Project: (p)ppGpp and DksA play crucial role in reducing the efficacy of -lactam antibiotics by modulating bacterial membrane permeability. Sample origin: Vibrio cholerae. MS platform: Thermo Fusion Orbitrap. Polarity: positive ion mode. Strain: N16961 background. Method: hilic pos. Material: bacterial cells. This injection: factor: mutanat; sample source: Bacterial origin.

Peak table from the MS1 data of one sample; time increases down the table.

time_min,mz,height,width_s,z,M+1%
4.90,583.186,1.0e4,21,-,-
4.90,304.089,9.3e3,21,-,-
4.90,334.099,9.0e3,27,-,-
4.90,603.131,8.9e3,21,-,-
4.90,425.276,6.9e3,13,-,-
4.90,599.181,6.6e3,18,-,-
4.90,177.087,6.5e3,18,-,-
4.90,926.194,6.3e3,16,-,-
4.90,144.138,6.3e3,18,-,-
4.90,681.058,6.2e3,23,-,-
4.93,850.282,3.5e4,20,1,35
4.93,565.175,3.1e4,20,-,-
4.93,315.105,2.8e4,27,-,-
4.93,299.110,2.3e4,25,-,-
4.93,334.161,1.7e4,21,-,-
4.93,889.241,9.3e3,20,-,-
4.93,872.264,8.6e3,18,-,-
4.93,302.150,7.8e3,12,-,-
4.93,621.142,7.1e3,21,-,-
4.93,359.983,7.0e3,107,-,-
4.93,283.817,5.6e3,20,-,-
4.96,643.102,9.7e4,25,-,-
4.96,679.079,9.5e4,25,1,22
4.96,286.103,8.7e4,25,-,-
4.96,227.043,5.3e4,7,-,-
4.96,627.129,5.1e4,25,1,24
4.96,663.105,2.4e4,25,1,27
4.96,964.169,1.7e4,23,-,-
4.96,189.087,1.6e4,11,-,-
4.96,284.160,1.3e4,25,-,-
4.96,301.097,1.0e4,25,-,-
4.96,756.012,1.0e4,23,-,-
4.96,590.136,9.0e3,25,-,-
4.96,168.052,8.1e3,23,-,-
4.96,948.195,6.7e3,18,-,-
4.96,129.102,6.0e3,12,-,-
4.99,244.111,9.6e4,25,-,-
4.99,360.011,9.2e4,30,-,-
4.99,753.012,4.4e4,27,-,-
4.99,737.038,2.5e4,27,-,-
4.99,739.035,1.8e4,25,-,-
4.99,175.090,1.4e4,7,-,-
4.99,285.057,8.2e3,23,-,-
4.99,328.136,8.2e3,20,-,-
4.99,293.175,5.9e3,66,-,-
5.02,184.133,6.7e4,7,-,-
5.02,189.123,1.2e4,11,-,-
5.02,102.066,7.1e3,28,-,-
5.05,606.061,6.3e4,9,1,15
5.05,323.013,3.6e4,21,-,-
5.05,203.139,3.2e4,9,-,-
5.05,590.087,2.3e4,9,-,-
5.05,117.139,1.8e4,131,-,-
5.05,679.994,1.7e4,7,-,-
5.05,886.524,1.3e4,11,-,-
5.05,664.020,9.3e3,11,-,-
5.05,146.118,8.5e3,20,-,-
5.05,480.309,7.9e3,18,-,-
5.05,443.766,7.9e3,9,-,-
5.05,681.991,7.8e3,9,-,-
5.05,427.378,6.1e3,11,-,-
5.08,378.152,8.7e4,9,-,-
5.08,314.064,4.0e4,16,-,-
5.08,568.106,1.7e4,7,-,-
5.08,240.171,1.3e4,9,-,-
5.08,276.155,1.2e4,11,-,-
5.08,628.043,7.4e3,9,-,-
5.08,262.238,7.4e3,23,-,-
5.08,331.198,6.9e3,16,-,-
5.08,124.087,6.3e3,55,-,-
5.08,662.476,5.8e3,25,-,-
5.11,98.984,1.0e5,9,-,-
5.11,173.021,9.7e4,7,-,-
5.11,815.071,8.1e4,7,-,-
5.11,314.207,7.5e4,9,-,-
5.11,166.123,6.7e4,7,-,-
5.11,531.064,6.4e4,7,-,-
5.11,591.002,6.0e4,9,-,-
5.11,493.108,5.3e4,7,-,-
5.11,853.026,4.8e4,7,-,-
5.11,515.090,4.6e4,7,-,-
5.11,837.053,2.7e4,7,-,-
5.11,608.974,2.6e4,9,-,-
5.11,682.906,2.4e4,9,-,-
5.11,215.031,2.3e4,11,-,-
5.11,738.867,1.5e4,7,-,-
5.11,155.010,1.3e4,7,-,-
5.11,575.028,1.3e4,7,-,-
5.11,167.082,1.2e4,12,-,-
5.11,592.999,1.1e4,7,-,-
5.11,398.169,7.5e3,12,-,-
5.11,191.104,5.8e3,39,-,-
5.14,396.902,1.1e5,11,-,-
5.14,316.309,6.9e4,7,-,-
5.14,398.900,5.4e4,11,-,-
5.14,380.928,5.2e4,12,-,-
5.14,396.109,3.7e4,7,-,-
5.14,680.908,3.7e4,9,-,-
5.14,454.861,3.1e4,11,-,-
5.14,664.934,2.9e4,7,-,-
5.14,631.611,2.5e4,7,-,-
5.14,666.932,1.7e4,7,-,-
5.14,247.094,1.6e4,23,-,-
5.14,756.838,1.2e4,7,-,-
5.14,291.022,1.2e4,9,-,-
5.14,122.097,1.2e4,11,-,-
5.14,358.937,1.1e4,7,-,-
5.14,364.954,1.0e4,9,-,-
5.14,400.898,1.0e4,7,-,-
5.14,146.027,9.4e3,14,-,-
5.14,192.175,9.4e3,55,-,-
5.14,458.856,8.0e3,9,-,-
5.14,438.887,7.8e3,9,-,-
5.14,452.277,6.4e3,16,-,-
5.14,300.138,5.7e3,11,-,-
5.17,167.118,5.1e4,9,-,-
5.17,470.835,4.3e4,11,-,-
5.17,472.832,4.1e4,11,-,-
5.17,100.112,3.4e4,7,-,-
5.17,456.858,2.7e4,11,-,-
5.17,382.926,2.6e4,11,-,-
5.17,546.764,2.6e4,12,-,-
5.17,530.790,2.0e4,11,-,-
5.17,544.767,1.7e4,14,-,-
5.17,604.723,1.7e4,7,-,-
5.17,528.793,1.6e4,11,-,-
5.17,622.694,1.6e4,7,-,-
5.17,620.697,1.4e4,7,-,-
5.17,423.921,1.2e4,9,-,-
5.17,474.830,1.1e4,11,-,-
5.17,606.721,1.1e4,7,-,-
5.17,548.762,1.1e4,9,-,-
5.17,532.788,9.0e3,9,-,-
5.17,152.071,7.9e3,23,-,-
5.17,665.318,7.9e3,12,-,-
5.17,839.289,7.6e3,32,-,-
5.17,338.148,7.4e3,12,-,-
5.17,172.153,7.1e3,76,-,-
5.20,300.192,5.7e4,16,1,14
5.20,360.213,3.4e4,20,1,19
5.20,115.087,3.3e4,7,-,-
5.20,144.102,2.8e4,16,-,-
5.20,305.269,2.1e4,301,-,-
5.20,134.118,1.3e4,16,-,-
5.20,100.076,7.1e3,52,-,-
5.20,149.046,6.7e3,14,-,-
5.20,611.185,5.5e3,14,-,-
5.23,159.113,4.7e4,9,-,-
5.23,141.102,2.7e4,9,-,-
5.23,472.350,2.5e4,7,-,-
5.23,361.208,1.5e4,9,2,48
5.23,469.920,1.3e4,9,-,-
5.23,471.917,9.7e3,11,-,-
5.23,252.181,9.4e3,53,-,-
5.23,283.225,7.6e3,140,-,-
5.23,527.879,7.0e3,7,-,-
5.23,306.243,6.2e3,91,-,-
5.23,221.138,5.9e3,30,-,-
5.23,619.783,5.9e3,9,-,-
5.23,102.034,5.8e3,36,-,-
5.23,303.166,5.7e3,14,-,-
5.26,260.161,5.2e4,11,-,-
5.26,334.693,3.9e4,27,-,-
5.26,176.139,3.7e4,16,-,-
5.26,156.042,3.7e4,16,-,-
5.26,470.579,2.2e4,27,-,-
5.26,298.116,1.9e4,11,-,-
5.26,283.929,1.4e4,11,-,-
5.26,488.551,1.3e4,25,-,-
5.26,466.585,1.2e4,23,-,-
5.26,454.605,1.1e4,27,-,-
5.26,546.509,1.0e4,25,-,-
5.26,209.996,8.8e3,7,-,-
5.26,618.444,8.4e3,21,-,-
5.26,528.538,7.9e3,21,-,-
5.26,289.777,7.8e3,37,-,-
5.26,482.405,7.5e3,27,-,-
5.26,452.322,6.7e3,27,-,-
5.26,302.746,6.4e3,20,-,-
5.26,572.329,5.9e3,9,-,-
5.29,102.037,7.2e4,16,-,-
5.29,260.761,5.0e4,28,-,-
5.29,346.197,5.0e4,9,-,-
5.29,336.691,4.8e4,28,-,-
5.29,104.053,4.4e4,18,-,-
5.29,113.107,3.4e4,126,-,-
5.29,394.649,2.7e4,27,-,-
5.29,412.621,2.5e4,27,-,-
5.29,486.553,2.5e4,23,-,-
5.29,468.582,2.2e4,27,-,-
5.29,396.647,2.2e4,27,-,-
5.29,299.903,1.8e4,12,-,-
5.29,392.652,1.5e4,25,-,-
5.29,313.114,1.3e4,14,-,-
5.29,562.483,1.3e4,21,-,-
5.29,542.514,1.1e4,23,-,-
5.29,398.644,1.1e4,23,-,-
5.29,248.781,1.0e4,41,-,-
5.29,301.900,9.7e3,11,-,-
5.29,213.847,9.4e3,43,-,-
